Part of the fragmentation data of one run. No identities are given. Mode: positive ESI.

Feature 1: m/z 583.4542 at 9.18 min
99.0808, 7;
117.0889, 7;
175.1331, 8;
179.1725, 4;
244.1613, 8;
245.1596, 5;
248.1670, 4;
249.1150, 4;
273.1577, 4;
301.2731, 5;
380.2473, 4;
466.7691, 5;
558.0121, 6;
580.3849, 6;
580.5471, 5;
581.3931, 5;
581.4353, 13;
583.4565, 100

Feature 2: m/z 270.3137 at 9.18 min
85.0994, 4;
109.1010, 8;
137.0654, 5;
186.1330, 5;
216.0869, 3;
254.2469, 5;
270.3124, 100

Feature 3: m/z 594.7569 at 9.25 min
81.0297, 22;
87.0469, 13;
99.0752, 21;
108.0876, 16;
115.0685, 18;
117.0897, 100;
133.0827, 17;
175.1300, 40;
186.1220, 40;
204.1529, 17;
215.1438, 47;
223.0644, 12;
233.1705, 39;
244.1723, 12;
291.2205, 22;
310.3142, 41;
327.3356, 15;
455.8297, 15

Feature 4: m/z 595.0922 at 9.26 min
97.0646, 16;
99.0817, 24;
101.0581, 18;
108.0827, 15;
117.0889, 100;
133.0841, 22;
175.1288, 62;
186.1247, 22;
204.1494, 17;
215.1436, 31;
233.1721, 17;
244.1638, 24;
255.2280, 16;
291.2208, 21;
310.3116, 41;
311.3128, 17;
371.2337, 20;
593.5921, 67

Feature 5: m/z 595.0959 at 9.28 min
87.0429, 16;
99.0786, 10;
115.0736, 13;
117.0904, 100;
145.0816, 9;
157.1115, 10;
175.1309, 47;
186.1236, 13;
204.1541, 14;
215.1429, 24;
233.1732, 27;
262.2003, 10;
283.1852, 10;
291.2144, 28;
310.3081, 27;
408.3055, 13;
593.3765, 10;
593.5932, 19

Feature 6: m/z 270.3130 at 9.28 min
141.1616, 7;
230.1112, 6;
270.3130, 100

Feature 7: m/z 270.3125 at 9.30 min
85.0996, 15;
92.0461, 7;
252.2459, 5;
270.3142, 100

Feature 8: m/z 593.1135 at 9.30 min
101.0567, 10;
117.0881, 100;
175.1312, 25;
195.1481, 19;
222.1423, 12;
227.1991, 9;
233.1711, 30;
235.1556, 10;
292.2172, 12;
309.2257, 13;
310.3115, 18;
313.2028, 17;
474.7910, 10;
487.3238, 11;
589.4369, 10;
590.0703, 10;
591.3704, 18;
591.4196, 12

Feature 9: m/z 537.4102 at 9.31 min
101.0716, 9;
176.9115, 7;
177.1092, 8;
198.9074, 22;
254.2439, 8;
280.3191, 10;
281.2871, 26;
282.2805, 67;
283.2782, 8;
284.2639, 10;
299.2966, 15;
312.2568, 13;
349.0967, 10;
356.0652, 6;
387.2588, 9;
510.4017, 7;
522.5035, 7;
537.4158, 100

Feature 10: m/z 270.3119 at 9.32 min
106.0832, 5;
122.0971, 4;
147.1091, 5;
270.3131, 100

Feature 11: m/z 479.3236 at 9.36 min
98.9821, 100;
107.0886, 4;
116.9931, 3;
145.0823, 5;
186.1098, 4;
199.2462, 4;
209.0605, 6;
224.1152, 4;
254.2748, 4;
267.1675, 10;
435.3615, 13;
436.3659, 8;
465.2798, 5;
465.3668, 5;
476.2835, 5;
476.3829, 3;
477.2711, 7;
479.3275, 43

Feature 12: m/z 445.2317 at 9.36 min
117.0857, 10;
139.0736, 12;
165.0857, 6;
183.0629, 7;
205.1064, 7;
224.0652, 7;
251.1999, 6;
263.1443, 6;
286.8472, 9;
307.3501, 9;
341.0211, 6;
341.1879, 7;
372.2442, 9;
399.2399, 9;
427.3542, 7;
441.9438, 6;
443.3388, 30;
445.2382, 100

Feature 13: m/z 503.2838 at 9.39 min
159.0790, 9;
167.0865, 7;
175.1363, 12;
194.1945, 6;
198.0862, 8;
247.1954, 8;
355.2484, 8;
360.2628, 7;
399.2380, 17;
441.2899, 7;
457.2686, 18;
457.3045, 10;
458.2881, 7;
459.2544, 6;
470.2847, 7;
496.9210, 6;
501.4224, 8;
503.2816, 100

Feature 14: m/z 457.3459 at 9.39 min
137.0159, 9;
161.0399, 9;
205.1178, 7;
222.1455, 11;
223.0582, 8;
253.0326, 4;
339.2224, 7;
353.2325, 11;
401.2852, 5;
455.3202, 6;
457.3440, 100

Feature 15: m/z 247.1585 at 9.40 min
124.0822, 100;
206.1367, 14;
227.0190, 5;
228.2287, 6;
230.0780, 6

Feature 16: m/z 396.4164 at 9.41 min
132.1007, 8;
157.1246, 7;
159.1151, 15;
172.1596, 6;
190.9005, 7;
283.2721, 7;
335.1797, 7;
393.2293, 9;
396.4165, 100

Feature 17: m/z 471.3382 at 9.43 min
98.9810, 6;
104.9944, 11;
117.0737, 7;
171.1378, 3;
191.1818, 4;
196.1260, 6;
209.1325, 5;
231.2116, 5;
282.8226, 5;
350.7990, 4;
433.0037, 4;
445.9974, 5;
452.3630, 6;
468.5331, 9;
469.3589, 7;
469.4154, 5;
471.3338, 100

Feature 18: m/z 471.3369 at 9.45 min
86.0952, 6;
97.0987, 6;
181.1168, 8;
270.2986, 5;
304.3073, 6;
411.3388, 9;
423.3009, 5;
428.3307, 5;
468.3508, 6;
468.5297, 5;
469.2388, 5;
469.3033, 7;
471.3327, 100

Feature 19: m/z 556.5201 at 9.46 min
87.0427, 8;
124.0850, 14;
125.0958, 10;
254.2872, 8;
266.2791, 20;
270.2728, 10;
282.2777, 14;
284.2939, 28;
285.2971, 14;
302.3056, 12;
520.5095, 18;
538.5153, 63;
539.2443, 10;
539.5162, 22;
553.3522, 12;
554.4382, 19;
554.5452, 9;
556.5283, 100

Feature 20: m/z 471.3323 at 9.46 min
125.0687, 7;
259.2349, 6;
287.1993, 6;
361.1197, 7;
408.2608, 9;
412.3201, 5;
468.3007, 6;
468.5418, 11;
471.3302, 100

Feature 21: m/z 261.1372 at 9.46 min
105.0332, 35;
118.0674, 40;
119.0124, 33;
147.0662, 100;
148.0700, 37;
162.0990, 37;
175.0577, 77;
176.0133, 36;
176.0613, 96;
188.0619, 35;
235.0836, 29;
245.1505, 26

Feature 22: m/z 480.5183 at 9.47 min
98.9814, 33;
145.0847, 6;
155.0825, 6;
197.1899, 5;
227.1413, 11;
267.1686, 16;
283.1763, 4;
284.2999, 6;
311.1422, 11;
323.2326, 7;
423.2207, 5;
435.3646, 11;
437.3875, 8;
450.4192, 5;
458.3779, 6;
478.3976, 4;
480.5151, 100

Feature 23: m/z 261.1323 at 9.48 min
130.0644, 8;
136.1342, 10;
175.0624, 38;
176.0661, 12;
188.0632, 23;
208.8786, 8;
214.2164, 7;
235.0822, 8;
259.1331, 18;
261.1308, 100

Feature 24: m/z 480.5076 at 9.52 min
98.9833, 15;
107.0691, 4;
124.9356, 4;
137.1252, 3;
159.0684, 4;
228.2307, 12;
256.2621, 5;
267.1835, 5;
268.1662, 3;
306.6956, 3;
311.1336, 5;
318.0561, 4;
373.2172, 4;
430.4120, 5;
436.3752, 5;
465.3838, 8;
478.5455, 5;
480.5121, 100

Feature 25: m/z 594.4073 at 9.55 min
87.0403, 42;
90.9760, 41;
186.1239, 41;
227.2037, 76;
230.8323, 49;
244.1624, 56;
300.0663, 39;
310.3094, 100;
311.2904, 42;
313.2793, 63;
322.2408, 48;
339.2809, 42;
355.0694, 79;
547.5429, 38;
591.3626, 52;
591.4189, 79;
591.9291, 58;
592.4056, 75

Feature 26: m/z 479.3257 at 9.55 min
98.9818, 77;
113.1303, 4;
116.9670, 5;
116.9922, 14;
124.9371, 8;
140.0783, 6;
175.1383, 4;
239.1756, 4;
256.2679, 4;
267.1722, 10;
311.1357, 5;
311.2896, 4;
416.3774, 4;
435.3681, 15;
443.4658, 4;
459.2759, 7;
477.2791, 4;
479.3228, 100

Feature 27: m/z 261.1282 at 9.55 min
173.0953, 10;
175.0581, 68;
176.0668, 27;
188.0692, 14;
220.8668, 7;
226.8939, 6;
244.1662, 12;
261.1306, 100

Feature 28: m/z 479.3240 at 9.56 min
80.9476, 3;
98.9829, 68;
112.8631, 4;
116.9924, 6;
131.0303, 4;
133.0838, 3;
185.0794, 4;
194.0928, 3;
256.2623, 8;
267.1684, 14;
284.2869, 3;
311.1326, 5;
329.9807, 3;
408.1520, 4;
435.3572, 17;
436.3594, 8;
476.3568, 3;
479.3221, 100

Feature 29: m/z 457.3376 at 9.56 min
97.0620, 5;
177.1769, 7;
199.0722, 3;
263.1968, 3;
290.1587, 5;
380.9954, 4;
399.3049, 4;
413.3412, 3;
430.3622, 4;
455.3431, 3;
455.4438, 4;
457.3375, 100

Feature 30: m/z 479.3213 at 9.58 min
98.9826, 100;
133.0803, 5;
155.0089, 7;
213.1027, 6;
219.1592, 6;
224.0641, 6;
228.2756, 7;
254.2781, 5;
267.1676, 16;
271.2772, 5;
298.2033, 5;
311.1319, 6;
311.3015, 5;
434.3033, 5;
435.3579, 32;
436.3673, 5;
459.2741, 10;
479.3246, 88

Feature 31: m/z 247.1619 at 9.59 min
124.0850, 100;
125.0875, 16;
148.0853, 4;
165.1103, 6;
228.1341, 3;
230.1341, 3;
247.1631, 19

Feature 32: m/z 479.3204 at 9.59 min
87.0423, 3;
98.9824, 76;
116.9927, 4;
124.9372, 5;
228.2303, 4;
267.1680, 14;
268.1837, 3;
292.2337, 3;
311.1309, 6;
311.6735, 5;
312.1383, 5;
358.1299, 3;
435.3606, 9;
436.3629, 10;
437.3676, 3;
439.8333, 3;
465.3660, 3;
479.3260, 100

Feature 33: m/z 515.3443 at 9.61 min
133.0845, 54;
162.9642, 68;
165.0870, 68;
252.2731, 56;
283.2499, 68;
340.8116, 63;
435.3569, 44;
457.8529, 66;
469.3124, 100;
474.9659, 56;
479.3271, 41;
512.2234, 41;
512.5135, 54;
512.5622, 54;
513.3770, 54;
513.5001, 88;
513.8411, 59

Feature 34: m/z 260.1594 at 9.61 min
129.0565, 6;
175.0213, 7;
175.0632, 32;
176.0612, 3;
186.0529, 5;
214.1168, 5;
229.1472, 6;
258.2662, 3;
258.3084, 4;
260.1634, 100

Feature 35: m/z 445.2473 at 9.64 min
81.0676, 6;
83.0846, 7;
203.1816, 5;
223.0705, 5;
238.2246, 9;
382.1618, 4;
399.2480, 9;
400.2325, 4;
417.2554, 7;
425.2729, 5;
427.3529, 4;
429.2575, 4;
443.2946, 39;
443.3377, 29;
445.2452, 100

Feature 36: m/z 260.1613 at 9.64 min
93.0652, 5;
146.0601, 5;
147.0674, 12;
175.0582, 11;
176.0674, 5;
188.0673, 4;
199.0732, 6;
208.9166, 3;
218.1498, 5;
260.1614, 100

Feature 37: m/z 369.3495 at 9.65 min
87.0414, 8;
95.0823, 19;
123.1096, 11;
133.1082, 9;
135.1138, 9;
147.1177, 13;
149.1297, 10;
159.1142, 9;
161.1304, 8;
175.1427, 20;
185.0871, 8;
203.1786, 8;
215.1883, 11;
217.1866, 13;
245.1164, 7;
299.2758, 9;
367.3334, 9;
369.3539, 100

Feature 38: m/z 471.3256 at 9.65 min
83.0508, 9;
89.0551, 10;
163.0839, 9;
171.1382, 6;
178.8950, 6;
189.1632, 6;
232.1974, 11;
284.2913, 9;
343.4186, 14;
369.2118, 7;
423.3659, 7;
454.9778, 8;
468.3493, 23;
469.2375, 6;
469.3268, 8;
469.3964, 6;
471.3310, 100

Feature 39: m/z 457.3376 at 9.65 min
199.1322, 7;
239.1144, 6;
259.1812, 7;
268.2473, 9;
315.1779, 6;
331.1911, 8;
350.0359, 7;
388.9591, 5;
437.0744, 7;
441.3137, 6;
457.3412, 100

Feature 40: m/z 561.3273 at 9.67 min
98.9849, 4;
124.0401, 6;
124.0844, 7;
125.0897, 4;
177.1614, 5;
263.2639, 4;
285.2954, 4;
289.9360, 6;
304.2260, 5;
310.3004, 6;
393.2254, 6;
413.3780, 4;
457.2719, 12;
457.3375, 6;
559.2880, 6;
559.3829, 100;
559.5152, 14;
561.3210, 69

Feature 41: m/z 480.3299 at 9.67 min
98.9829, 58;
124.9352, 32;
133.0861, 10;
247.0522, 17;
268.1782, 17;
283.1682, 18;
311.1388, 17;
311.2917, 13;
363.1699, 11;
409.2252, 9;
411.2206, 16;
423.1113, 11;
435.3811, 9;
465.3710, 13;
477.4068, 14;
477.4267, 15;
480.3353, 100

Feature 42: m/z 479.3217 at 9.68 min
85.0981, 3;
98.9832, 43;
116.9943, 5;
137.0089, 3;
143.1086, 4;
267.1698, 8;
268.1595, 3;
311.1338, 3;
370.0720, 3;
385.8146, 3;
435.2736, 3;
435.3488, 9;
436.3642, 10;
455.8182, 3;
459.2810, 4;
477.2996, 6;
477.4734, 3;
479.3246, 100

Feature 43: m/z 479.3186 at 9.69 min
89.0555, 3;
98.9826, 59;
124.9337, 7;
157.1190, 3;
177.1041, 3;
267.1759, 6;
268.1717, 3;
272.1512, 3;
299.1657, 4;
399.3571, 3;
432.3580, 3;
432.7953, 4;
435.3578, 11;
465.3959, 4;
471.7307, 3;
476.3074, 3;
476.3929, 3;
479.3241, 100

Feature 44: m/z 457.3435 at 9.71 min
121.0129, 9;
125.1322, 6;
231.1457, 10;
259.2421, 5;
289.1530, 4;
369.2215, 5;
398.9885, 7;
455.3284, 7;
457.3437, 100

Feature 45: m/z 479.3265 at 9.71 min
98.9822, 40;
124.9356, 6;
137.1303, 2;
142.9437, 4;
252.0524, 4;
267.1694, 6;
268.1717, 3;
311.1329, 16;
329.1627, 5;
388.2965, 4;
435.3676, 5;
435.9144, 6;
436.3628, 4;
459.2983, 4;
471.3089, 2;
476.2703, 3;
479.3232, 100

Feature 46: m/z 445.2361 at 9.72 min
117.0881, 5;
226.0419, 7;
237.2373, 5;
341.1872, 11;
378.1839, 5;
399.0968, 8;
399.2365, 23;
429.0693, 6;
443.2902, 25;
443.3364, 38;
445.2408, 100

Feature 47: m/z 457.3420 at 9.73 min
121.0617, 5;
137.1333, 5;
188.1005, 6;
295.1833, 5;
413.2683, 4;
426.3555, 8;
457.3393, 100

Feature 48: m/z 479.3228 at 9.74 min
98.9824, 42;
124.9344, 7;
133.0879, 3;
145.0896, 6;
176.0407, 4;
265.2260, 3;
267.1725, 4;
268.1742, 3;
311.1293, 9;
311.1813, 4;
364.1721, 3;
371.8696, 3;
422.2503, 6;
435.3597, 11;
440.1400, 3;
460.2891, 5;
476.3242, 3;
479.3233, 100

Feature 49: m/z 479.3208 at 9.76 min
87.0459, 5;
98.9839, 34;
124.9304, 6;
265.3053, 7;
267.1701, 4;
268.1796, 4;
311.1295, 8;
353.2246, 3;
435.3026, 3;
435.3534, 12;
436.3424, 4;
437.3654, 3;
440.9951, 5;
442.7421, 4;
459.2935, 3;
477.3195, 5;
477.4078, 3;
479.3241, 100

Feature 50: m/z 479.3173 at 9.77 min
98.9823, 18;
100.9826, 3;
124.9358, 10;
140.9101, 3;
165.0879, 3;
177.1113, 4;
215.1896, 3;
265.1419, 4;
267.1632, 9;
268.1738, 3;
312.1417, 5;
436.3618, 6;
437.0089, 4;
465.2991, 3;
476.3156, 4;
477.4262, 3;
477.7872, 3;
479.3203, 100

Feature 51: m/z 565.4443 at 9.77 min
132.1088, 8;
161.0277, 8;
280.2582, 11;
281.1593, 10;
282.2714, 11;
286.9826, 9;
310.3072, 41;
326.2701, 14;
479.3262, 19;
550.5381, 8;
562.3282, 22;
562.5054, 7;
562.8702, 10;
563.2175, 8;
563.3235, 16;
563.3827, 17;
563.5510, 8;
565.4494, 100

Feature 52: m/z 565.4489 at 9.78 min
137.1292, 10;
199.1778, 10;
233.2127, 10;
282.2772, 60;
309.3141, 10;
310.3081, 48;
311.2957, 11;
327.2690, 11;
376.8920, 12;
395.1620, 11;
395.3997, 9;
444.9670, 10;
479.3311, 17;
504.3336, 11;
562.3292, 26;
563.3495, 13;
563.5743, 11;
565.4416, 100

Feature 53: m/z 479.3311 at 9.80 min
89.0610, 11;
98.9831, 100;
115.1041, 9;
149.0126, 7;
267.1713, 34;
279.1958, 7;
285.8161, 8;
287.2589, 10;
299.0327, 8;
311.1326, 24;
359.2184, 10;
369.2308, 7;
394.9895, 13;
435.3623, 40;
436.3635, 9;
459.3574, 8;
477.2490, 10;
477.3294, 13

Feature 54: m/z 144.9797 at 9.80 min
121.9223, 6;
121.9631, 100;
123.9675, 10;
131.9595, 34;
133.9611, 7;
144.9802, 39

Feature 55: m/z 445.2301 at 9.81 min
135.0781, 27;
183.0562, 27;
210.1748, 18;
217.0343, 22;
306.9282, 21;
323.2513, 22;
399.2366, 100;
400.2343, 48;
402.2310, 37;
441.4113, 16;
443.2646, 32;
443.3311, 66

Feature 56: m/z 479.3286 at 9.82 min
81.0601, 4;
98.9821, 34;
124.9376, 4;
135.0028, 4;
142.9476, 4;
182.0936, 5;
242.2846, 4;
267.1660, 4;
308.1102, 4;
311.1350, 17;
312.1359, 6;
359.2337, 4;
432.3529, 3;
435.3606, 7;
455.2936, 5;
476.3040, 4;
477.3241, 5;
479.3225, 100

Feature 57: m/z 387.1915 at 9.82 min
191.0265, 28;
231.1445, 28;
274.9754, 30;
282.2558, 15;
304.9629, 21;
339.3410, 15;
341.1879, 65;
368.3732, 16;
385.2158, 28;
385.2568, 100;
385.3006, 36

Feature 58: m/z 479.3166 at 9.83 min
90.9735, 2;
98.9824, 23;
100.9894, 4;
124.9377, 3;
140.0720, 2;
217.0858, 2;
241.1126, 3;
267.1731, 5;
283.1776, 3;
311.1317, 5;
329.1530, 2;
395.9781, 2;
435.3524, 3;
443.8992, 3;
459.2693, 2;
477.2180, 2;
477.2993, 3;
479.3225, 100

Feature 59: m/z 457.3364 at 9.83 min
98.9839, 5;
102.9545, 3;
136.9796, 5;
155.0092, 5;
228.8749, 5;
229.0732, 5;
288.0781, 3;
369.1542, 3;
374.9888, 4;
422.1935, 3;
454.3599, 3;
455.3271, 3;
457.3378, 100

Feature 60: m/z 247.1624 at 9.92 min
106.0869, 5;
124.0852, 100;
125.0927, 14;
148.0835, 19;
189.1111, 4;
203.0903, 7;
206.1431, 7;
230.1380, 4

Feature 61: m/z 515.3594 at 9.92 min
102.0898, 34;
142.9449, 28;
200.1714, 27;
233.2256, 23;
262.0832, 19;
311.1333, 36;
328.0345, 20;
337.7555, 41;
431.1108, 22;
431.2298, 20;
447.2537, 20;
457.3445, 28;
512.3881, 65;
512.5250, 100;
513.3292, 36;
513.3779, 27;
513.4141, 25;
513.5037, 25

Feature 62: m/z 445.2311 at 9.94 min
151.0746, 33;
151.1483, 35;
223.1330, 50;
327.2871, 36;
341.1990, 47;
343.2142, 32;
343.9536, 33;
399.2396, 100;
400.2349, 32;
409.3000, 38;
423.0042, 55;
429.0829, 39;
435.8464, 55;
443.3042, 65;
443.3391, 55;
443.4604, 39

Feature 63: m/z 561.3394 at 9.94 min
121.0983, 5;
124.0839, 14;
149.1307, 7;
264.2826, 11;
282.2582, 7;
310.3132, 6;
333.2084, 8;
457.2759, 14;
515.3203, 10;
517.5231, 5;
519.0533, 8;
546.5264, 11;
555.2338, 8;
557.2693, 6;
559.2726, 8;
559.3064, 9;
559.3807, 100;
559.5207, 51

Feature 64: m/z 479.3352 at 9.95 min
98.9833, 100;
124.9389, 30;
133.0802, 16;
140.8997, 17;
215.1654, 17;
256.8919, 24;
267.1697, 42;
307.1646, 24;
311.1331, 64;
311.2931, 20;
353.2670, 16;
413.2364, 20;
417.1582, 18;
435.3509, 30;
436.3621, 17;
436.9447, 15;
437.3476, 16;
477.3691, 15

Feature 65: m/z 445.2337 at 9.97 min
81.0666, 30;
321.1490, 15;
327.2659, 24;
341.1902, 25;
342.1892, 14;
375.3409, 15;
383.2904, 26;
399.2331, 45;
411.2072, 15;
442.2021, 13;
442.2985, 15;
443.1299, 14;
443.2976, 100;
443.3361, 84

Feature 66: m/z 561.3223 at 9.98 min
264.2666, 11;
265.2481, 5;
283.1521, 4;
309.3281, 5;
310.3254, 7;
395.2413, 5;
448.5089, 5;
449.9229, 5;
480.3188, 4;
516.3200, 4;
546.5259, 6;
557.4697, 4;
557.9817, 4;
558.3750, 5;
559.3146, 6;
559.3856, 56;
559.5119, 21;
561.3242, 100

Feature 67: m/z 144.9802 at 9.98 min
98.0648, 4;
121.9656, 100;
123.9609, 3;
126.0706, 3;
131.9594, 48;
144.9813, 16

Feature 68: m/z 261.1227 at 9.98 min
175.0643, 100;
186.0921, 41;
190.0616, 34;
220.8770, 26

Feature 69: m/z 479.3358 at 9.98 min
98.9823, 100;
116.9905, 13;
124.9342, 47;
267.1705, 13;
283.1734, 12;
311.1407, 26;
329.1525, 10;
421.1997, 16;
421.2478, 14;
435.3621, 12;
460.4659, 10;
465.3425, 15;
477.3145, 11

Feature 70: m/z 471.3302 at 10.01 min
161.0748, 4;
303.1275, 4;
339.1724, 4;
345.3156, 3;
359.2198, 3;
400.9988, 3;
402.9600, 3;
424.3353, 7;
469.3437, 7;
469.3869, 4;
471.3282, 100

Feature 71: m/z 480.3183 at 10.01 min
89.0563, 25;
98.9851, 51;
124.9328, 28;
142.9421, 27;
160.9575, 24;
165.0930, 20;
175.9502, 28;
217.0375, 27;
227.2007, 28;
230.8546, 24;
287.1551, 29;
311.1376, 100;
312.1357, 19;
346.9618, 20;
398.9825, 19;
447.9718, 33;
477.3001, 26;
478.3158, 29

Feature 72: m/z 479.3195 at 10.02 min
98.9824, 17;
100.9835, 2;
124.9345, 9;
173.1259, 3;
176.0965, 2;
193.1169, 3;
206.1187, 2;
216.9218, 3;
282.2833, 3;
296.9001, 4;
305.2010, 5;
311.1411, 5;
314.9858, 3;
370.9376, 3;
375.2108, 3;
388.1235, 3;
435.3644, 5;
479.3216, 100

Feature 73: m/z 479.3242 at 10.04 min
85.0974, 2;
87.0437, 1;
98.9823, 11;
124.9394, 1;
126.9429, 2;
142.9532, 1;
178.1182, 2;
267.1654, 2;
311.1334, 5;
312.2979, 2;
342.9129, 1;
413.0157, 2;
423.0078, 1;
436.9712, 2;
475.0815, 2;
476.2837, 1;
477.1369, 1;
479.3214, 100

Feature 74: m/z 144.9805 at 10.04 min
121.9640, 100;
123.9691, 4;
131.9616, 46;
144.9770, 28

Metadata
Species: Homo sapiens
Acquired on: maXis impact HD
Extract: 90% ethanol-water
Material: stool (fecal swab)
Method: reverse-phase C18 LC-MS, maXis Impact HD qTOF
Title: American Gut Phase 1 - Metabolomics
